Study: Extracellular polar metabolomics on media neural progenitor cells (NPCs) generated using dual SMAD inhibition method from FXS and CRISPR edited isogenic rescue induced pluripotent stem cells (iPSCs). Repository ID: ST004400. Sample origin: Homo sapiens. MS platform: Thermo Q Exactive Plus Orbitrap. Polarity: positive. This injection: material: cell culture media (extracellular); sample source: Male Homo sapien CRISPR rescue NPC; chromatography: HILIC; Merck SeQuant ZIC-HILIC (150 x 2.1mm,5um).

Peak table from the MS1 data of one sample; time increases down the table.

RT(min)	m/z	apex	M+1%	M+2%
0.55	100.051	6.3e4	-	-
0.55	215.139	5.1e4	-	-
0.58	196.108	7.2e4	-	-
0.58	251.248	6.6e4	-	-
0.58	157.045	5.6e4	-	-
0.58	165.077	5.4e4	-	-
0.58	217.097	5.2e4	-	-
0.58	157.061	4.5e4	-	-
0.58	192.065	4.2e4	-	-
0.60	139.106	6.3e4	-	-
0.60	409.271	5.3e4	-	-
0.60	348.070	5.1e4	-	-
0.60	245.150	4.8e4	-	-
0.68	118.082	1.4e5	-	-
0.68	235.080	6.0e4	-	-
0.68	223.165	5.4e4	-	-
0.68	184.144	4.4e4	-	-
0.70	169.133	6.8e4	-	-
0.70	132.166	5.8e4	-	-
0.70	205.108	5.6e4	-	-
0.70	150.055	5.3e4	-	-
0.70	237.123	5.0e4	-	-
0.70	476.306	5.0e4	-	-
0.70	252.144	4.6e4	-	-
0.72	244.083	6.0e4	-	-
0.72	144.138	5.0e4	-	-
0.72	125.084	4.1e4	-	-
0.75	130.154	9.9e4	-	-
0.75	365.157	7.5e4	-	-
0.75	147.076	6.6e4	-	-
0.75	163.050	6.0e4	-	-
0.75	136.057	5.8e4	-	-
0.75	124.052	5.7e4	-	-
0.75	113.090	5.0e4	-	-
0.75	172.133	4.4e4	-	-
0.77	248.077	9.1e4	-	-
0.77	136.067	6.7e4	-	-
0.77	189.066	5.6e4	-	-
0.77	234.185	5.6e4	-	-
0.77	629.314	5.4e4	-	-
0.77	163.108	4.5e4	-	-
0.80	154.072	7.7e4	-	-
0.80	132.056	7.4e4	-	-
0.80	453.209	6.3e4	-	-
0.80	203.139	5.4e4	-	-
0.80	182.190	4.4e4	-	-
0.82	150.077	4.6e5	-	-
0.82	91.055	2.8e5	-	-
0.82	137.071	2.5e5	-	-
0.82	146.117	9.2e4	-	-
0.82	193.108	7.4e4	-	-
0.82	82.066	5.9e4	-	-
0.82	224.139	4.6e4	-	-
0.82	228.123	4.2e4	-	-
0.82	319.072	4.1e4	-	-
0.84	315.017	6.0e4	-	-
0.84	300.201	4.9e4	-	-
0.84	184.097	4.3e4	-	-
0.87	130.154	1.1e5	-	-
0.87	131.156	6.0e4	-	-
0.87	130.106	5.1e4	-	-
0.87	164.067	5.0e4	-	-
0.87	215.157	4.9e4	-	-
0.87	168.149	4.8e4	-	-
0.89	168.066	1.4e5	-	-
0.89	195.076	6.5e4	-	-
0.89	432.280	6.0e4	-	-
0.89	163.123	5.2e4	-	-
0.92	163.098	2.0e5	-	-
0.92	178.131	9.9e4	-	-
0.92	181.108	8.1e4	-	-
0.92	174.112	5.7e4	-	-
0.92	233.092	4.9e4	-	-
0.92	203.102	4.2e4	-	-
0.94	118.082	1.2e5	-	-
0.94	119.118	6.1e4	-	-
0.94	173.071	5.9e4	-	-
0.96	91.055	3.3e5	-	-
0.96	191.093	7.7e4	-	-
0.96	139.988	5.6e4	-	-
0.96	118.092	5.1e4	-	-
0.96	73.085	4.9e4	-	-
0.99	160.076	5.8e4	-	-
0.99	239.248	5.6e4	-	-
0.99	165.077	4.9e4	-	-
1.01	192.175	1.6e5	-	-
1.01	321.131	5.5e4	-	-
1.01	235.080	4.2e4	-	-
1.04	270.109	5.7e4	-	-
1.11	176.082	7.3e4	-	-
1.11	203.139	6.5e4	-	-
1.11	277.094	5.9e4	-	-
1.11	196.133	5.9e4	-	-
1.13	215.139	5.9e4	-	-
1.13	236.103	5.7e4	-	-
1.13	163.050	5.6e4	-	-
1.16	141.138	6.8e4	-	-
1.16	164.067	6.5e4	-	-
1.16	113.090	5.2e4	-	-
1.16	284.197	4.8e4	-	-
1.18	238.118	8.2e4	-	-
1.18	213.232	7.5e4	-	-
1.18	339.373	6.0e4	-	-
1.18	119.118	5.9e4	-	-
1.18	164.057	5.7e4	-	-
1.18	220.108	5.7e4	-	-
1.18	100.051	5.2e4	-	-
1.18	113.060	5.0e4	-	-
1.18	214.099	4.3e4	-	-
1.20	137.071	3.0e5	-	-
1.20	136.067	8.1e4	-	-
1.20	161.128	6.5e4	-	-
1.20	318.077	6.0e4	-	-
1.20	150.055	5.9e4	-	-
1.20	182.165	5.5e4	-	-
1.20	164.070	5.4e4	-	-
1.20	184.097	4.9e4	-	-
1.20	222.149	4.8e4	-	-
1.20	140.034	4.7e4	-	-
1.20	248.113	4.4e4	-	-
1.20	151.123	4.1e4	-	-
1.23	585.288	6.1e4	-	-
1.23	673.340	5.7e4	-	-
1.23	220.118	4.4e4	-	-
1.28	71.061	7.5e4	-	-
1.28	216.124	4.7e4	-	-
1.30	150.077	4.2e5	-	-
1.30	206.154	3.8e5	23	-
1.30	118.082	1.4e5	-	-
1.30	136.056	8.7e4	-	-
1.30	337.296	8.6e4	-	-
1.30	252.048	7.5e4	-	-
1.30	497.235	6.7e4	-	-
1.30	207.113	6.2e4	-	-
1.30	120.081	5.9e4	-	-
1.30	240.113	5.9e4	-	-
1.30	203.103	4.9e4	-	-
1.30	153.077	4.5e4	-	-
1.30	169.068	4.3e4	-	-
1.32	208.023	1.2e5	-	-
1.32	150.091	6.0e4	-	-
1.32	189.066	4.6e4	-	-
1.32	224.103	4.3e4	-	-
1.35	156.065	6.1e4	-	-
1.35	169.108	5.8e4	-	-
1.35	150.066	5.6e4	-	-
1.35	241.102	4.6e4	-	-
1.37	225.087	7.1e4	-	-
1.37	432.280	7.1e4	-	-
1.37	116.090	6.6e4	-	-
1.37	82.066	5.6e4	-	-
1.37	196.097	5.6e4	-	-
1.37	239.248	5.1e4	-	-
1.37	319.072	4.3e4	-	-
1.37	173.071	4.0e4	-	-
1.40	123.067	5.9e4	-	-
1.40	476.306	5.7e4	-	-
1.40	128.107	5.6e4	-	-
1.40	140.107	4.7e4	-	-
1.40	119.035	4.5e4	-	-
1.42	122.086	5.7e4	-	-
1.44	150.077	3.8e5	-	-
1.44	198.149	1.1e5	-	-
1.44	184.097	5.0e4	-	-
1.44	214.099	4.4e4	-	-
1.47	259.190	6.1e4	-	-
1.47	207.087	6.0e4	-	-
1.47	146.165	4.8e4	-	-
1.49	160.967	6.9e4	-	-
1.49	124.052	5.1e4	-	-
1.49	198.112	5.0e4	-	-
1.49	157.061	4.8e4	-	-
1.49	663.453	4.3e4	-	-
1.49	168.102	4.2e4	-	-
1.52	234.185	6.0e4	-	-
1.54	238.199	1.6e5	-	-
1.54	178.130	8.3e4	-	-
1.54	132.056	6.2e4	-	-
1.54	321.131	5.9e4	-	-
1.54	156.102	4.6e4	-	-
1.56	148.116	1.3e5	-	-
1.56	158.040	5.9e4	-	-
1.56	163.050	5.5e4	-	-
1.56	196.133	4.8e4	-	-
1.56	147.076	4.8e4	-	-
1.56	235.080	4.7e4	-	-
1.56	215.139	4.3e4	-	-
1.59	137.071	2.6e5	-	-
1.59	101.071	2.5e5	-	-
1.59	179.092	7.6e4	-	-
1.59	381.079	6.8e4	-	-
1.59	193.002	6.4e4	-	-
1.59	453.209	6.3e4	-	-
1.59	191.092	6.2e4	-	-
1.59	178.086	5.7e4	-	-
1.59	172.133	5.4e4	-	-
1.59	215.157	4.0e4	-	-
1.61	339.311	1.4e5	-	-
1.61	118.082	1.2e5	-	-
1.61	208.022	1.1e5	-	-
